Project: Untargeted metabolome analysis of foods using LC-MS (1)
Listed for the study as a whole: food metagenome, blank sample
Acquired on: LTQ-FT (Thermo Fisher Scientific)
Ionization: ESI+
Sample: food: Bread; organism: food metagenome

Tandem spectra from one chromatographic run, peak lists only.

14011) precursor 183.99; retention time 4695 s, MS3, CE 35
m/z|Rel. Int.
59.9145|0.070
70.9134|0.076
85.9406|1.000
124.9559|0.270
135.7711|0.069
166.0829|0.094

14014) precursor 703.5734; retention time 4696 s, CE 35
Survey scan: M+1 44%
m/z|Rel. Int.
451.4269|0.023
528.8713|0.049
572.8298|0.037
626.9564|0.116
646.8806|0.190
685.5543|1.000
686.4031|0.523

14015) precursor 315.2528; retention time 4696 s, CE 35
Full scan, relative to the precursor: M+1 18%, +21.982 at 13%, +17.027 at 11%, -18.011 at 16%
m/z|Rel. Int.
168.9386|0.024
187.0550|0.045
279.2587|0.422
297.1497|1.000

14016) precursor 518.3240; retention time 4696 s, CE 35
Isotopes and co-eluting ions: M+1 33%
m/z|Rel. Int.
184.0714|0.775
500.3767|1.000

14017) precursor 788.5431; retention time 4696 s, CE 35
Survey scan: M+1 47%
m/z|Rel. Int.
285.8455|0.035
463.1725|0.030
603.5225|0.161
604.6708|1.000

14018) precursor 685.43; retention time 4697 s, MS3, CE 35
m/z|Rel. Int.
264.4058|0.064
369.3141|0.038
478.4672|0.030
502.5399|0.798
516.4038|0.034
612.6985|0.104
626.3721|1.000

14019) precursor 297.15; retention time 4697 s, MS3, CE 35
m/z|Rel. Int.
261.2072|0.049
279.1841|1.000

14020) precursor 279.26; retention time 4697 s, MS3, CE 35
m/z|Rel. Int.
83.1184|0.050
91.0213|0.028
93.2384|0.036
94.9532|0.037
109.1029|0.026
112.8552|0.063
123.2005|0.084
125.1246|0.028
131.1283|0.051
137.1457|0.071
145.1317|0.037
147.1185|0.167
149.1554|0.028
151.0595|0.025
152.9989|0.043
159.0715|0.058
161.0823|0.051
163.1293|0.127
165.0914|0.264
167.2684|0.075
173.0845|0.093
177.2163|0.086
179.1633|0.072
181.1874|0.079
187.0629|0.047
189.2686|0.036
191.1838|0.142
195.2232|0.085
201.1790|0.032
205.0883|0.130
209.3508|0.085
215.2477|0.048
219.1296|0.085
233.1981|0.151
243.3016|0.704
261.3074|1.000

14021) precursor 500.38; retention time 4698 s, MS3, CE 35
m/z|Rel. Int.
166.1439|0.029
173.1208|0.022
441.2729|1.000

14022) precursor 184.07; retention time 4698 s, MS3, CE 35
m/z|Rel. Int.
59.9614|0.069
70.8830|0.024
85.9366|1.000
124.9676|0.392
166.0590|0.080

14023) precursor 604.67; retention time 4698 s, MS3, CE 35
m/z|Rel. Int.
221.0036|0.144
246.1404|0.398
247.1832|0.407
264.4344|0.762
265.2206|1.000
266.6489|0.569
268.5954|0.162
284.3397|0.295
285.4001|0.276
301.1010|0.178
303.2778|0.373
319.3206|0.485
320.3550|0.617
339.5472|0.404
530.4417|0.198

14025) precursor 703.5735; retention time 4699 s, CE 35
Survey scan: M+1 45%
m/z|Rel. Int.
330.3906|0.021
452.8500|0.031
479.2302|0.026
480.9510|0.023
520.8527|0.026
547.5261|0.045
626.3437|0.060
643.7200|0.023
685.5317|1.000

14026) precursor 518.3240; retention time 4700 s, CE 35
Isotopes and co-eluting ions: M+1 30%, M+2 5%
m/z|Rel. Int.
184.0903|0.907
500.3611|1.000

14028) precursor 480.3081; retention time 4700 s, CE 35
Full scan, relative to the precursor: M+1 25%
m/z|Rel. Int.
184.0675|0.218
462.3791|1.000

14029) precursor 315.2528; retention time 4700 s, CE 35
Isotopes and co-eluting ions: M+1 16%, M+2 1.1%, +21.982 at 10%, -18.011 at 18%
m/z|Rel. Int.
187.0156|0.045
279.2435|0.444
297.1645|1.000

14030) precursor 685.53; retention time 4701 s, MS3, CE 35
m/z|Rel. Int.
246.9770|0.122
264.4339|0.056
297.9400|0.047
478.9855|0.026
502.6149|0.188
516.9025|0.037
553.3682|0.118
626.5359|1.000
650.2812|0.048
674.3569|0.025

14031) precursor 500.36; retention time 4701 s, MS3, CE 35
m/z|Rel. Int.
161.2314|0.022
173.0668|0.021
305.2914|0.032
441.3518|1.000

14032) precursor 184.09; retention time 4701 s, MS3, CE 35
m/z|Rel. Int.
60.0192|0.086
85.9299|1.000
124.9428|0.470
166.0429|0.063

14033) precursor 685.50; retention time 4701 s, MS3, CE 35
m/z|Rel. Int.
256.2093|0.151
264.1761|0.113
502.4166|0.258
626.5462|1.000
650.4602|0.205

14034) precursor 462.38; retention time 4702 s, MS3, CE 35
m/z|Rel. Int.
180.9422|1.000
198.9298|0.020
205.1027|0.053
235.1070|0.029
403.3422|0.233
444.6076|0.022

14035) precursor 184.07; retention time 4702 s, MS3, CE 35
m/z|Rel. Int.
59.7749|0.206
70.6931|0.032
85.9802|1.000
104.0720|0.025
124.8725|0.305
166.0096|0.121

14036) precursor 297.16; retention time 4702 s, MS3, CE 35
m/z|Rel. Int.
261.2708|0.053
279.1743|1.000

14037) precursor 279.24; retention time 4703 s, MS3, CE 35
m/z|Rel. Int.
97.0121|0.022
109.0911|0.203
113.1303|0.172
121.3220|0.193
123.0084|0.068
132.9548|0.143
136.9208|0.052
139.1320|0.045
140.9848|0.040
147.2645|0.036
149.0764|0.106
151.1397|0.079
161.1658|0.021
162.9009|0.052
165.0994|0.129
167.1000|0.027
173.0692|0.085
175.0349|0.061
177.0292|0.061
179.1186|0.048
180.8512|0.105
191.0184|0.059
195.0981|0.115
197.1948|0.045
200.9165|0.127
205.2383|0.044
208.4985|0.046
209.1884|0.185
217.1518|0.052
219.4388|0.062
223.3052|0.073
233.2718|0.182
243.1100|0.692
251.3179|0.040
261.2889|1.000

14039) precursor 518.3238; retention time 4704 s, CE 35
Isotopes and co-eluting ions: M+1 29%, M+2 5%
m/z|Rel. Int.
184.0721|0.879
500.3734|1.000

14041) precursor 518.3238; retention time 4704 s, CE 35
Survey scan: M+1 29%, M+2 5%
m/z|Rel. Int.
183.9809|0.993
185.0644|0.076
500.3904|1.000
501.4617|0.524

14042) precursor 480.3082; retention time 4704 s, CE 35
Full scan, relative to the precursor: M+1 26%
m/z|Rel. Int.
183.9659|0.198
462.3641|1.000

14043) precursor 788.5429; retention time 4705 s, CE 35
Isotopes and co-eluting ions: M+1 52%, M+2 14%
m/z|Rel. Int.
603.5854|0.309
604.6320|1.000

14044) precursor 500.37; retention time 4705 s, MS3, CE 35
m/z|Rel. Int.
163.1026|0.027
181.1011|0.027
441.2811|1.000

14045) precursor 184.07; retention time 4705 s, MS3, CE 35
m/z|Rel. Int.
59.9518|0.121
70.9709|0.051
85.8879|1.000
124.9172|0.609

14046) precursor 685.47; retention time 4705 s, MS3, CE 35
m/z|Rel. Int.
264.1703|0.044
502.6691|1.000
602.5358|0.169
626.5312|0.464

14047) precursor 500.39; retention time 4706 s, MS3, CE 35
m/z|Rel. Int.
180.8501|0.022
441.3238|1.000
442.3705|0.241

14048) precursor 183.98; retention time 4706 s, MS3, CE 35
m/z|Rel. Int.
59.8977|0.084
85.9085|1.000
124.9383|0.498
166.1496|0.037

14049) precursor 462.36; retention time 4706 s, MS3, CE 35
m/z|Rel. Int.
166.0099|0.070
180.9781|1.000
183.8448|0.036
201.3995|0.023
205.2268|0.081
403.2701|0.186

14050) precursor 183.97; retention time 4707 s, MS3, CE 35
m/z|Rel. Int.
60.0707|0.055
85.9814|1.000
124.8347|0.347
165.9346|0.029

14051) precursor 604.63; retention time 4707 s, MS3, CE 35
m/z|Rel. Int.
219.1161|0.200
243.3336|0.136
247.5149|0.639
248.3910|0.218
252.0357|0.222
263.3363|0.128
265.2524|0.672
267.2838|0.194
319.4305|0.968
320.3419|1.000
326.5413|0.408
340.4489|0.489
342.3990|0.279
371.7789|0.301
389.5189|0.063
494.8642|0.117
512.9951|0.552
530.4445|0.726
567.9977|0.326

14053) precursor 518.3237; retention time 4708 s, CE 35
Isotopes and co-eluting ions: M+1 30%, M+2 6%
m/z|Rel. Int.
184.0113|0.737
185.1128|0.034
500.3541|1.000
501.4715|0.265

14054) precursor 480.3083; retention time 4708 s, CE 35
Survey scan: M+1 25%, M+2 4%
m/z|Rel. Int.
184.0952|0.176
462.3658|1.000

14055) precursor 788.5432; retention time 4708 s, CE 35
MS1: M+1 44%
m/z|Rel. Int.
603.5472|1.000

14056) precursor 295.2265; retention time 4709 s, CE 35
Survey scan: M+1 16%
m/z|Rel. Int.
171.0229|0.035
211.0508|0.027
241.2118|0.028
249.2679|0.026
259.2654|0.042
277.2204|1.000

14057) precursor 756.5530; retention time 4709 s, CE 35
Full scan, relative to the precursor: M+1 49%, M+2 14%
m/z|Rel. Int.
326.1243|0.418
425.9044|0.300
444.3361|0.212
503.3623|0.175
564.3210|0.203
565.1307|1.000
614.3526|0.217
689.5620|0.309
720.0427|0.327
727.8610|0.584
737.9757|0.993
